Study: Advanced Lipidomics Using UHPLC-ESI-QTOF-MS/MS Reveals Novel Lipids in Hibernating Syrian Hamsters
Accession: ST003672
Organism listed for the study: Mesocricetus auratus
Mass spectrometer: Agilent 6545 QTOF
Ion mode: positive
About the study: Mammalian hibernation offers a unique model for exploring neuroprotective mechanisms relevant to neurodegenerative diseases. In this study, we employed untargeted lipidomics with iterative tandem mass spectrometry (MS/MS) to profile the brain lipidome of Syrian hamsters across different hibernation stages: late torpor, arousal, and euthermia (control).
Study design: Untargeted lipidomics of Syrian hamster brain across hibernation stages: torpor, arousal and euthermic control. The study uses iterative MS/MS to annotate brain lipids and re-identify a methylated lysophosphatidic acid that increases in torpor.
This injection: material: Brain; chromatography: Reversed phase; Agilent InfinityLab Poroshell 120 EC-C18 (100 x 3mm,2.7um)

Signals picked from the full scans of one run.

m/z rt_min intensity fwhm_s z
770.509 8.58 1.1e3 9 -
167.154 8.58 5.8e2 35 -
808.584 8.58 1.3e3 9 -
788.599 8.59 9.7e2 9 1
786.591 8.59 6.3e2 9 -
188.968 8.59 5.7e2 28 -
603.534 8.59 1.0e3 12 1
890.655 8.59 6.2e2 8 -
751.532 8.60 1.0e3 9 -
300.201 8.60 6.7e2 50 -
778.539 8.61 5.8e2 10 -
787.596 8.61 1.6e3 10 -
891.658 8.61 4.6e2 7 -
340.393 8.61 4.6e2 4 -
445.369 8.62 7.0e2 10 1
770.568 8.63 5.0e2 9 -
104.992 8.65 4.6e2 18 -
888.565 8.66 5.7e2 12 -
164.128 8.67 6.7e2 10 -
811.595 8.67 5.2e2 9 1
606.554 8.69 1.4e3 10 -
887.561 8.69 1.1e3 9 -
776.544 8.69 7.7e2 18 -
101.107 8.69 5.6e2 19 -
105.029 8.69 5.5e2 34 -
198.992 8.69 4.7e2 6 -
112.095 8.70 5.9e2 11 -
151.096 8.70 5.4e2 23 -
909.543 8.70 4.9e2 10 -
100.075 8.71 4.9e2 3 -
772.585 8.72 9.9e2 14 -
719.578 8.72 9.7e2 12 -
718.574 8.75 1.9e3 13 -
674.511 8.75 4.7e2 11 -
120.091 8.75 7.4e2 33 -
796.584 8.76 4.5e2 7 -
124.112 8.76 7.5e2 23 -
340.393 8.76 4.7e2 15 -
164.923 8.77 4.5e2 4 -
285.228 8.77 1.4e3 103 -
213.009 8.78 5.8e2 43 -
695.592 8.78 8.0e2 9 -
435.265 8.78 4.6e2 21 -
758.649 8.79 1.1e3 7 -
783.559 8.80 4.4e2 5 -
746.602 8.81 1.5e3 9 -
276.144 8.81 6.2e2 19 -
804.656 8.81 5.1e2 6 -
759.653 8.81 4.8e2 7 -
848.583 8.82 1.1e3 8 1
782.554 8.82 7.7e2 8 -
788.551 8.82 6.2e2 12 -
582.545 8.82 5.0e2 10 -
777.547 8.82 4.4e2 18 -
151.096 8.83 5.5e2 13 -
742.538 8.83 6.0e2 10 -
182.165 8.83 4.6e2 9 -
564.535 8.84 4.8e2 8 -
803.654 8.85 1.4e3 8 -
766.538 8.86 1.2e3 9 -
391.351 8.86 4.8e2 47 -
670.624 8.87 6.0e2 19 -
658.510 8.88 6.2e2 13 -
188.968 8.88 4.5e2 10 -
750.543 8.90 1.4e3 7 1
184.170 8.90 7.0e2 10 -
767.540 8.90 6.5e2 8 -
213.009 8.90 4.8e2 16 -
399.316 8.92 5.7e2 16 -
563.466 8.92 5.7e2 14 -
165.055 8.93 4.9e2 8 -
622.523 8.94 6.7e2 18 -
238.093 8.96 5.0e2 7 -
513.420 8.97 4.6e2 5 -
720.554 8.98 5.7e2 5 -
564.358 8.98 4.5e2 8 -
540.525 8.99 8.1e2 7 -
621.520 8.99 1.5e3 18 -
599.581 9.00 5.3e2 7 -
746.509 9.01 6.8e2 8 1
754.539 9.01 5.3e2 7 -
576.474 9.01 5.2e2 7 -
1113.333 9.01 4.8e2 5 -
605.549 9.02 9.2e2 8 1
700.527 9.03 5.0e2 10 -
399.317 9.04 4.7e2 10 -
848.065 9.06 6.9e2 6 -
395.305 9.06 8.8e2 5 -
941.537 9.06 6.9e2 7 -
429.290 9.06 4.6e2 9 -
775.572 9.07 1.2e3 8 -
409.320 9.07 7.7e2 5 -
423.336 9.07 7.1e2 4 -
782.574 9.07 5.6e2 6 -
787.595 9.07 5.5e2 5 -
401.347 9.07 4.8e2 5 -
862.587 9.08 5.5e2 10 -
443.305 9.08 6.1e2 7 -
847.563 9.08 4.9e2 8 1
457.321 9.08 4.7e2 5 -
236.127 9.08 4.6e2 8 -
774.584 9.08 4.6e2 6 -
917.594 9.09 5.6e2 8 1
861.585 9.09 1.1e3 8 -
795.577 9.09 1.0e3 10 1
811.546 9.09 7.2e2 7 1
857.572 9.09 6.2e2 9 -
842.638 9.10 8.3e2 7 1
784.585 9.11 1.9e3 9 1
837.595 9.11 6.5e2 10 -
639.614 9.11 6.3e2 9 -
1462.204 9.11 1.1e3 5 1
776.570 9.11 8.6e2 11 -
112.095 9.11 5.3e2 2 -
933.588 9.11 4.9e2 9 -
1484.187 9.12 9.3e2 5 1
849.045 9.12 6.9e2 9 2
776.065 9.14 5.0e2 8 -
1120.373 9.14 4.7e2 5 2
1121.855 9.15 8.9e2 7 2
850.047 9.15 4.7e2 7 -
816.510 9.16 6.2e2 13 -
860.538 9.16 5.6e2 15 -
1122.856 9.18 8.2e2 5 -
815.513 9.18 6.4e2 13 -
1124.838 9.18 5.8e2 7 -
1123.339 9.18 1.2e3 6 -
851.649 9.18 9.0e2 9 1
746.567 9.18 8.7e2 11 -
854.538 9.18 7.3e2 12 -
850.528 9.19 1.2e3 9 1
814.510 9.19 1.5e3 10 -
842.532 9.19 1.2e3 12 -
904.524 9.19 4.9e2 11 -
746.063 9.20 9.7e2 7 -
920.559 9.20 7.8e2 13 1
735.423 9.20 6.5e2 3 -
1123.837 9.21 1.4e3 6 -
865.553 9.21 1.3e3 12 -
1472.144 9.21 8.9e2 7 -
808.654 9.21 6.6e2 10 -
876.508 9.21 5.0e2 12 -
796.545 9.21 1.2e3 10 1
1124.337 9.21 9.3e2 7 -
600.325 9.22 1.2e3 11 1
778.048 9.22 6.8e2 7 2
750.544 9.22 6.0e2 8 -
184.073 9.22 4.9e2 10 -
851.029 9.23 1.1e3 9 -
745.565 9.23 1.1e3 8 -
902.511 9.23 9.9e2 13 -
739.585 9.23 7.8e2 10 -
892.528 9.23 4.7e2 7 -
868.653 9.25 1.0e3 12 1
903.518 9.25 6.5e2 11 -
777.548 9.25 6.5e2 10 -
936.553 9.25 6.0e2 13 -
944.500 9.25 1.1e3 12 1
814.556 9.25 4.8e2 21 1
863.552 9.26 7.4e2 13 -
811.604 9.27 1.6e3 10 1
527.435 9.27 6.3e2 56 -
770.613 9.27 1.1e3 10 -
395.305 9.27 6.9e2 9 -
828.668 9.28 5.5e2 8 -
742.537 9.29 8.7e2 13 1
429.289 9.29 7.1e2 6 -
157.170 9.30 5.2e2 10 -
771.617 9.30 4.9e2 11 -
840.570 9.30 1.9e3 16 1
105.029 9.30 4.5e2 5 -
409.320 9.31 6.7e2 8 -
778.609 9.31 4.7e2 8 -
862.556 9.33 6.6e2 13 -
1485.149 9.35 5.1e2 7 -
658.510 9.36 6.2e2 47 -
443.305 9.36 5.3e2 11 -
864.036 9.36 4.6e2 6 -
423.337 9.37 6.1e2 11 -
770.062 9.37 1.4e3 11 2
726.542 9.37 6.3e2 8 -
1484.146 9.37 5.2e2 8 -
766.559 9.38 1.9e3 8 1
711.596 9.38 1.5e3 8 -
1496.153 9.38 1.4e3 9 1
837.610 9.38 9.1e2 8 -
835.528 9.38 5.8e2 7 -
626.341 9.38 5.2e2 15 -
857.585 9.39 1.2e3 7 1
602.491 9.39 9.2e2 9 1
832.584 9.39 5.9e2 12 1
1517.133 9.40 5.2e2 11 1
712.599 9.41 5.2e2 7 -
1150.044 9.41 4.8e2 5 -
772.575 9.41 4.7e2 3 -
1512.170 9.41 1.3e3 9 -
1516.129 9.42 6.1e2 11 -
786.581 9.42 5.1e2 6 -
566.543 9.42 1.7e3 10 -
848.612 9.42 4.4e2 22 -
834.670 9.44 1.0e3 9 -
1346.096 9.44 1.2e3 9 1
1594.179 9.44 5.4e2 9 1
1513.174 9.45 4.8e2 9 -
772.080 9.45 1.2e3 10 -
548.533 9.45 1.1e3 9 -
946.572 9.45 7.2e2 17 -
804.064 9.45 6.6e2 14 -
371.321 9.45 4.6e2 2 -
835.540 9.46 5.1e2 8 -
840.527 9.47 1.7e3 17 -
1546.163 9.47 5.4e2 9 -
772.583 9.48 8.2e2 10 -
566.320 9.48 8.2e2 12 -
1199.331 9.48 5.1e2 10 -
880.555 9.48 7.1e2 15 -
692.524 9.48 6.7e2 12 -
1189.340 9.48 4.4e2 7 -
824.557 9.49 1.6e3 18 -
877.045 9.49 1.4e3 13 1
877.665 9.49 1.2e3 12 -
1256.333 9.49 5.4e2 9 -
759.628 9.49 4.8e2 3 -
1572.121 9.49 4.8e2 10 1
822.651 9.49 2.1e3 17 -
784.074 9.49 2.0e3 12 -
1542.649 9.49 9.0e2 7 1
889.568 9.49 8.2e2 18 -
762.446 9.49 7.4e2 2 -
1199.829 9.49 6.6e2 11 -
1235.338 9.49 4.8e2 8 -
771.578 9.50 1.3e3 11 -
928.527 9.50 1.0e3 18 -
1551.141 9.50 7.1e2 10 -
881.561 9.50 4.9e2 11 -
823.566 9.51 9.0e2 13 -
1256.833 9.51 7.6e2 12 2
878.669 9.51 6.2e2 9 -
1525.181 9.51 5.7e2 8 -
947.576 9.51 4.7e2 17 -
801.552 9.52 6.4e2 14 -
1235.838 9.52 6.1e2 7 2
1200.331 9.52 6.0e2 11 -
1188.839 9.52 5.0e2 13 -
184.073 9.52 4.8e2 10 -
891.568 9.53 1.5e3 17 -
962.568 9.53 6.9e2 17 -
835.671 9.53 6.2e2 10 -
822.562 9.53 1.6e3 15 -
800.545 9.54 1.8e3 15 -
876.543 9.54 1.4e3 14 1
803.563 9.54 7.7e2 12 1
1550.137 9.54 6.0e2 15 -
757.622 9.55 1.5e3 11 1
825.559 9.55 7.7e2 18 -
892.570 9.55 5.4e2 10 -
101.108 9.55 4.6e2 8 -
970.516 9.57 1.1e3 20 1
929.530 9.57 6.8e2 20 -
918.542 9.58 5.9e2 16 1
768.555 9.59 1.6e3 11 -
787.554 9.59 8.7e2 13 1
834.523 9.59 1.1e3 41 -
766.577 9.60 5.0e2 8 -
737.539 9.61 1.1e3 11 1
759.522 9.61 6.2e2 12 -
680.480 9.62 1.8e3 10 -
765.581 9.62 1.2e3 8 -
835.526 9.62 6.0e2 27 -
746.568 9.63 6.9e2 11 -
1553.134 9.63 6.1e2 8 1
701.409 9.63 6.0e2 6 -
816.572 9.64 1.3e3 31 1
708.511 9.64 6.2e2 8 1
1552.131 9.65 8.0e2 7 -
686.438 9.65 1.2e3 9 1
681.483 9.65 1.1e3 10 -
570.545 9.65 8.6e2 12 1
805.625 9.66 6.4e2 9 -
725.520 9.66 4.7e2 12 -
856.505 9.67 5.8e2 56 -
837.521 9.68 1.7e3 10 -
804.622 9.69 1.2e3 10 -
795.564 9.69 1.1e3 11 -
1024.465 9.70 4.8e2 11 -
838.524 9.70 5.2e2 9 -
919.524 9.70 4.7e2 11 -
816.542 9.71 1.3e3 10 -
783.651 9.71 8.6e2 12 -
437.351 9.71 7.3e2 12 -
746.613 9.72 1.1e3 9 -
443.305 9.72 1.2e3 12 -
782.650 9.73 1.7e3 9 -
918.521 9.73 7.9e2 10 -
799.597 9.73 4.9e2 2 -
403.233 9.73 4.5e2 2 -
823.646 9.73 7.1e2 9 -
465.362 9.73 5.6e2 27 -
429.289 9.74 1.2e3 12 1
809.669 9.74 1.9e3 10 -
800.660 9.75 1.7e3 10 1
804.665 9.75 7.3e2 7 1
423.336 9.76 1.4e3 11 -
167.154 9.76 5.2e2 12 -
444.307 9.76 5.0e2 5 -
741.598 9.76 4.5e2 10 -
409.320 9.77 1.7e3 12 1
789.609 9.77 1.4e3 14 -
951.600 9.77 9.4e2 10 1
771.601 9.77 7.8e2 10 -
810.670 9.77 7.0e2 9 -
395.305 9.77 1.9e3 12 -
457.321 9.77 1.0e3 11 -
924.580 9.77 6.9e2 9 -
847.663 9.77 5.7e2 10 -
747.609 9.80 1.0e3 10 -
828.682 9.80 7.8e2 8 -
732.593 9.80 6.9e2 14 1
742.527 9.80 5.8e2 11 -
772.604 9.80 5.3e2 9 -
513.419 9.80 4.5e2 9 -
950.596 9.80 1.8e3 10 -
415.273 9.80 5.2e2 13 -
850.662 9.80 5.1e2 10 -
178.123 9.80 4.5e2 6 -
164.128 9.81 6.1e2 5 -
844.504 9.81 4.8e2 11 -
598.588 9.82 7.9e2 8 -
870.659 9.82 5.8e2 9 -
762.502 9.83 1.9e3 12 1
825.610 9.83 1.0e3 8 1
511.397 9.83 6.8e2 110 -
812.671 9.83 6.7e2 10 1
148.097 9.86 1.7e3 93 -
391.351 9.86 5.8e2 17 -
832.582 9.87 1.3e3 11 -
813.610 9.88 6.0e2 12 -
833.585 9.89 7.1e2 11 1
194.118 9.95 1.9e3 100 -
758.614 9.97 6.3e2 12 -
213.009 9.97 4.8e2 19 -
104.107 9.97 5.8e2 17 -
780.596 9.98 7.5e2 11 -
596.591 10.00 6.9e2 23 -
551.631 10.01 8.5e2 10 -
140.126 10.01 4.8e2 8 -
595.588 10.02 1.4e3 21 -
755.604 10.04 1.5e3 10 -
537.535 10.05 5.5e2 13 -
550.628 10.06 1.3e3 20 -
104.992 10.06 5.9e2 7 -
732.598 10.07 5.0e2 14 -
384.294 10.07 4.6e2 2 -
756.607 10.07 6.8e2 8 -
500.379 10.10 5.1e2 34 -
739.525 10.10 1.1e3 11 -
767.539 10.10 1.1e3 12 -
575.469 10.11 1.8e3 22 -
167.154 10.12 5.0e2 8 -
788.517 10.13 1.3e3 12 -
684.202 10.13 6.4e2 8 -
685.203 10.13 5.9e2 8 -
534.442 10.13 7.0e2 17 -
717.543 10.13 5.5e2 11 -
761.507 10.14 7.0e2 12 -
773.626 10.14 5.6e2 11 -
789.520 10.15 6.6e2 12 -
539.398 10.15 5.3e2 15 -
453.398 10.16 4.6e2 2 -
605.550 10.16 2.1e3 11 -
576.469 10.17 4.5e2 19 -
188.968 10.17 4.7e2 21 -
606.553 10.18 1.0e3 11 -
777.646 10.18 7.8e2 11 1
437.351 10.18 4.9e2 7 -
599.460 10.18 4.7e2 25 -
813.524 10.19 1.5e3 11 -
894.520 10.19 7.4e2 10 -
611.591 10.20 1.3e3 8 -
552.535 10.20 6.0e2 8 1
574.515 10.21 7.1e2 8 -
112.095 10.21 5.9e2 10 -
854.506 10.21 4.6e2 10 -
802.611 10.21 9.9e2 12 -
827.610 10.22 1.2e3 8 -
457.321 10.22 6.1e2 10 -
844.653 10.22 1.5e3 8 1
423.336 10.23 8.8e2 11 -
429.289 10.23 8.7e2 9 -
612.594 10.23 4.5e2 4 -
803.612 10.24 5.1e2 9 -
443.305 10.24 9.2e2 10 -
1000.465 10.24 5.1e2 12 -
395.305 10.25 1.3e3 10 -
409.320 10.25 1.1e3 9 -
784.665 10.25 1.1e3 11 -
101.107 10.25 5.1e2 40 -
807.649 10.25 4.7e2 7 -
814.528 10.26 5.6e2 10 -
564.358 10.26 4.6e2 14 -
